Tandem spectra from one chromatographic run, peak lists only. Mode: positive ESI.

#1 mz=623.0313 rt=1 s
623.034,999; 602.547,60; 559.024,69; 558.022,285; 541.010,68; 540.006,807; 477.990,356; 475.992,123; 455.987,213; 415.975,88
413.980,186; 396.962,67; 393.970,158; 373.963,113; 371.971,94; 351.959,80; 331.948,154; 329.961,81; 291.939,81; 290.006,62
274.929,65; 269.934,103; 267.938,66; 248.976,62; 245.940,66; 243.944,68; 232.920,69; 230.925,68

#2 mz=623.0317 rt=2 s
623.034,900; 558.018,342; 541.014,121; 540.007,999; 477.990,390; 475.992,410; 457.983,84; 455.987,189; 435.979,81; 415.970,209
413.975,177; 395.967,123; 393.967,223; 391.978,58; 371.968,59; 370.947,69; 351.962,126; 331.953,210; 290.926,70; 289.943,113
284.935,58; 274.934,72; 269.936,101; 267.941,60; 248.916,93; 245.938,76; 125.989,79; 103.015,65

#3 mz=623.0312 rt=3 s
623.031,999; 621.490,62; 558.017,340; 545.039,57; 542.013,76; 541.012,144; 540.006,911; 478.973,57; 477.989,340; 475.989,186
457.978,70; 456.996,65; 455.988,279; 417.975,67; 415.972,102; 413.982,83; 393.973,134; 373.980,64; 354.945,78; 351.960,84
349.963,67; 334.939,57; 331.950,74; 329.961,58; 309.953,68; 269.939,69; 248.979,61; 243.939,63

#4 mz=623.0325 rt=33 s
623.033,961; 559.013,67; 558.015,281; 541.005,122; 540.106,61; 540.006,999; 478.898,49; 477.989,317; 475.993,119; 455.985,137
416.978,71; 415.975,91; 413.980,120; 396.957,57; 395.965,50; 393.970,147; 373.968,90; 371.966,66; 354.937,104; 353.950,64
351.963,50; 333.943,47; 331.950,181; 330.946,49; 329.959,49; 290.930,61; 289.941,77; 212.915,50

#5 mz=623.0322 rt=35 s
623.034,999; 559.019,48; 558.016,199; 541.015,45; 540.003,710; 518.003,45; 478.984,61; 477.989,217; 475.995,208; 457.980,45
455.986,134; 416.970,53; 415.974,98; 413.976,104; 395.975,80; 393.971,95; 391.979,47; 351.967,70; 334.939,57; 331.954,85
329.961,82; 291.936,50; 290.926,51; 248.983,45; 228.966,51; 227.988,51; 226.967,44; 125.988,44

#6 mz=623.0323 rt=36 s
623.031,749; 602.018,58; 559.025,52; 558.018,322; 541.008,114; 540.006,999; 519.995,68; 478.989,99; 478.076,53; 477.988,253
475.998,231; 457.980,56; 455.980,209; 415.973,140; 413.973,167; 411.989,46; 400.387,55; 393.970,182; 373.966,79; 354.934,72
353.953,66; 333.951,47; 331.952,115; 292.919,58; 289.943,84; 285.949,60; 271.933,52; 125.993,61

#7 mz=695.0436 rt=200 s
639.016,61; 619.035,60; 618.980,67; 602.976,49; 600.004,58; 599.012,86; 598.026,131; 597.013,349; 594.887,54; 589.334,55
583.985,56; 583.034,55; 583.002,68; 582.060,53; 581.004,67; 580.005,133; 579.007,498; 578.894,60; 428.057,53; 427.046,53
293.013,96; 274.033,55; 273.026,139; 272.035,137; 271.032,999; 239.089,55; 156.011,190; 80.047,71

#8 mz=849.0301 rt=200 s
765.439,103; 737.966,87; 638.996,97; 622.095,90; 598.997,80; 598.009,136; 597.012,329; 581.022,88; 579.994,103; 579.012,319
572.884,81; 523.160,110; 425.470,93; 369.016,81; 351.783,85; 344.994,93; 316.993,78; 315.992,112; 314.993,80; 311.982,78
310.982,389; 309.990,178; 308.988,999; 295.012,151; 294.013,83; 293.014,307; 272.032,149; 271.030,343

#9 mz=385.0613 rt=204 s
383.225,56; 344.996,71; 320.944,50; 312.944,82; 311.031,107; 308.957,50; 304.969,58; 295.009,48; 294.018,115; 294.009,76
293.014,999; 292.919,76; 274.882,55; 273.036,54; 265.093,63; 233.980,55; 233.925,32; 211.164,60; 190.952,76; 177.123,67
175.097,52; 156.019,72; 149.022,86; 139.072,75; 139.035,91

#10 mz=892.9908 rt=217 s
648.027,150; 647.967,206; 629.991,182; 628.989,213; 627.991,234; 626.984,550; 625.997,377; 624.991,999; 623.191,164; 610.977,154
609.987,204; 608.975,248; 606.980,435; 469.965,136; 377.002,208; 362.973,136; 328.986,302; 310.006,133; 309.001,463; 308.024,131
307.995,206; 307.004,606; 289.013,164; 287.019,325; 285.021,627; 156.010,157; 108.045,147; 91.936,147

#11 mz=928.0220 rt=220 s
924.996,60; 796.809,54; 792.763,55; 748.870,79; 737.884,52; 645.029,44; 644.008,204; 625.997,71; 625.048,47; 585.195,69
580.923,44; 559.911,49; 558.736,69; 524.898,55; 469.237,45; 398.941,51; 386.951,57; 331.984,47; 328.981,77; 327.008,60
322.962,47; 309.000,278; 308.002,48; 307.002,999; 287.020,49; 285.133,44; 284.922,62; 238.118,56

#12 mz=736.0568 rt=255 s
659.151,89; 646.029,85; 645.008,192; 644.014,999; 643.924,111; 637.232,83; 624.963,95; 622.039,99; 614.309,80; 601.206,74
575.288,103; 569.220,89; 555.704,83; 511.251,116; 506.820,99; 458.866,74; 441.811,114; 440.855,89; 430.045,116; 427.029,78
421.967,91; 352.950,87; 346.171,109; 320.869,76; 268.968,111; 131.007,111; 116.036,151; 115.033,182

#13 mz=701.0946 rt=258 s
684.082,23; 681.066,32; 660.091,22; 659.104,28; 488.119,22; 389.335,21; 386.059,23; 385.047,44; 369.034,24; 368.034,25
367.038,23; 357.043,92; 356.047,132; 355.044,999; 349.025,22; 336.340,22; 335.061,42; 334.111,20; 334.065,128; 333.062,444
332.114,20; 311.082,24; 251.298,21; 236.046,25; 168.988,25; 154.063,23

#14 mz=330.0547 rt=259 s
312.091,777; 311.079,644; 288.057,522; 271.284,744; 248.054,666; 245.099,355; 245.051,577; 239.996,621; 231.042,621; 230.052,999
225.107,644; 219.011,599; 214.109,466; 212.031,533; 197.020,444; 194.021,611; 177.051,533; 156.074,810; 156.011,400; 155.064,633
108.044,477; 94.058,644; 92.048,544

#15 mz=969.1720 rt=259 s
946.899,58; 922.015,58; 857.129,60; 817.011,62; 683.095,70; 681.080,93; 678.106,71; 677.110,72; 662.144,60; 661.102,262
660.104,170; 659.104,999; 650.441,89; 647.100,57; 591.433,69; 474.535,76; 387.032,58; 386.063,64; 385.049,100; 367.021,75
355.042,211; 334.058,86; 333.064,310; 313.084,62; 311.081,104; 286.154,82; 245.095,63; 219.100,57

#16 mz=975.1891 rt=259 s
666.115,34; 665.107,44; 660.112,34; 513.077,20; 480.917,24; 396.067,22; 373.063,34; 359.146,22; 358.047,20; 357.041,157
356.046,172; 355.156,21; 355.103,26; 355.045,999; 354.962,20; 352.688,31; 352.128,20; 335.113,24; 335.074,23; 334.061,31
333.064,134; 329.161,22; 311.082,34; 252.112,28; 182.794,20; 141.053,21; 134.002,26

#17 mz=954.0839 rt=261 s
922.016,54; 791.028,44; 784.712,44; 749.103,54; 739.050,42; 733.048,71; 732.811,43; 666.684,44; 640.151,42; 604.676,48
582.865,44; 538.995,43; 532.906,45; 508.979,58; 468.316,58; 398.135,51; 355.050,70; 336.075,54; 335.095,65; 335.054,130
334.070,142; 333.064,999; 311.081,56; 298.872,50; 265.145,41; 253.044,43; 115.034,44; 107.972,48

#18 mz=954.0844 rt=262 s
922.013,73; 916.809,65; 885.860,61; 863.947,61; 777.922,59; 774.832,69; 746.070,60; 721.938,101; 686.930,61; 665.802,60
648.912,68; 508.979,69; 482.960,60; 412.996,61; 369.027,69; 361.992,71; 357.043,75; 351.029,60; 335.054,98; 334.061,203
333.062,999; 332.336,63; 299.127,61; 267.142,71; 248.123,78; 214.033,60; 208.093,84; 166.963,95

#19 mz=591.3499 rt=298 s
405.051,20; 285.983,20; 279.194,152; 278.190,999; 251.167,21; 234.135,35; 233.132,157; 205.096,22; 191.086,71; 190.110,24
180.112,21; 155.087,25; 117.068,42; 76.002,20; 74.918,20

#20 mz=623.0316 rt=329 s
623.030,345; 602.035,36; 558.014,187; 542.008,34; 541.005,77; 540.008,306; 478.988,72; 477.989,174; 475.993,95; 455.985,96
416.966,37; 413.980,67; 395.965,37; 393.973,70; 353.963,34; 352.945,47; 349.969,42; 344.380,36; 331.959,41; 329.955,66
323.108,235; 322.105,999; 313.942,33; 287.953,38; 267.949,34; 228.972,34; 170.965,34; 147.956,36

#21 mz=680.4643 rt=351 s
680.460,999; 638.975,309; 622.032,248; 613.068,424; 600.260,248; 569.979,278; 565.125,273; 555.044,315; 537.109,260; 532.044,248
496.979,278; 492.804,267; 489.056,357; 488.902,345; 486.711,369; 476.061,321; 471.954,267; 419.353,267; 337.731,315; 301.235,291
260.867,388; 258.861,515; 191.001,303; 175.015,242; 169.014,291; 149.016,339; 140.068,412; 100.947,339

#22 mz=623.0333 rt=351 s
623.031,893; 564.015,94; 558.016,298; 541.013,125; 540.003,999; 500.076,85; 495.998,112; 477.991,213; 475.997,239; 458.004,105
455.990,283; 415.971,104; 413.971,226; 393.980,275; 354.936,128; 352.939,121; 351.957,127; 337.121,89; 336.124,164; 291.944,141
286.040,95; 267.936,112; 232.981,86; 210.962,83; 182.977,94; 127.001,87; 122.988,85; 121.158,82

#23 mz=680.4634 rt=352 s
680.462,999; 677.739,112; 662.032,106; 650.260,176; 638.528,185; 636.982,123; 636.229,115; 622.027,151; 610.915,120; 576.867,112
575.131,109; 565.021,123; 515.977,140; 508.052,157; 478.754,115; 462.120,187; 451.778,171; 438.895,112; 429.139,168; 424.175,123
383.058,157; 368.939,162; 337.117,154; 336.120,406; 309.135,132; 254.891,129; 193.031,126; 123.080,132

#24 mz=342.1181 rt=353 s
342.118,135; 334.094,92; 333.685,65; 333.110,119; 328.100,83; 324.057,73; 322.045,82; 319.089,101; 316.085,77; 315.112,66
314.082,204; 305.082,134; 295.111,75; 286.106,108; 280.064,74; 276.092,86; 271.082,68; 269.151,89; 269.102,185; 268.097,999
259.086,67; 256.093,83; 231.230,69; 228.097,65; 212.106,128; 161.115,82; 158.096,65; 149.032,73

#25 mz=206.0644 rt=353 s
185.118,118; 184.110,999; 156.082,735; 150.065,338; 149.061,301; 135.157,382; 132.076,595; 129.078,345

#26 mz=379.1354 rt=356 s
354.119,57; 343.121,60; 342.118,217; 342.049,73; 340.114,49; 338.302,60; 337.204,56; 337.125,356; 336.120,999; 334.119,53
333.155,64; 333.116,151; 332.187,49; 329.106,89; 328.107,169; 325.059,49; 319.099,154; 314.086,195; 309.306,58; 308.094,82
274.194,48; 270.110,88; 268.096,162; 258.081,50; 250.924,52; 245.740,47; 233.005,56; 145.038,50

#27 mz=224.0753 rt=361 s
212.105,732; 211.014,262; 208.050,197; 207.056,999; 201.076,322; 192.047,311; 184.112,475; 180.090,213; 179.058,437; 162.057,180
138.892,164; 130.943,339; 128.059,328; 125.069,235; 117.982,295; 117.062,268; 114.030,300; 113.960,355; 100.987,268; 97.991,328

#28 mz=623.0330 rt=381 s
623.031,944; 558.016,257; 541.007,80; 540.008,999; 513.124,85; 498.682,77; 478.989,89; 477.991,362; 477.000,89; 475.998,268
455.983,140; 433.991,78; 429.024,87; 415.976,255; 415.006,91; 413.975,159; 393.975,203; 391.980,98; 353.958,91; 332.930,110
331.956,276; 311.951,173; 290.930,87; 289.942,238; 287.934,78; 254.993,81; 208.966,90; 125.997,88

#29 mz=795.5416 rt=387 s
795.546,999; 755.012,57; 752.770,95; 736.486,71; 724.735,73; 712.118,70; 689.052,58; 679.018,66; 676.054,86; 661.608,76
659.059,81; 599.516,118; 552.677,100; 462.890,95; 456.854,79; 455.224,82; 423.929,58; 413.945,79; 408.860,73; 233.174,121
229.143,65; 223.108,66; 196.926,71; 184.071,68; 176.135,73; 167.117,91; 129.105,113; 117.086,89

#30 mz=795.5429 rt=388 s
795.536,999; 793.513,88; 791.577,73; 739.067,80; 737.474,82; 736.470,86; 709.940,80; 701.122,99; 677.890,69; 665.023,84
653.564,69; 640.282,97; 630.871,97; 606.648,90; 606.550,69; 580.085,75; 474.133,88; 327.936,123; 277.025,112; 270.994,114
178.918,79; 176.135,159; 176.063,79; 174.876,80; 173.041,95; 151.009,79; 131.000,105; 117.090,107

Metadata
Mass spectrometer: maXis
Preparation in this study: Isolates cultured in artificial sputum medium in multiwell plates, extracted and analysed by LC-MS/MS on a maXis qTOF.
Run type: pooled QC
Title: CF Strains ASM Media
Keywords: Cystic Fibrosis, isolates, pathogen
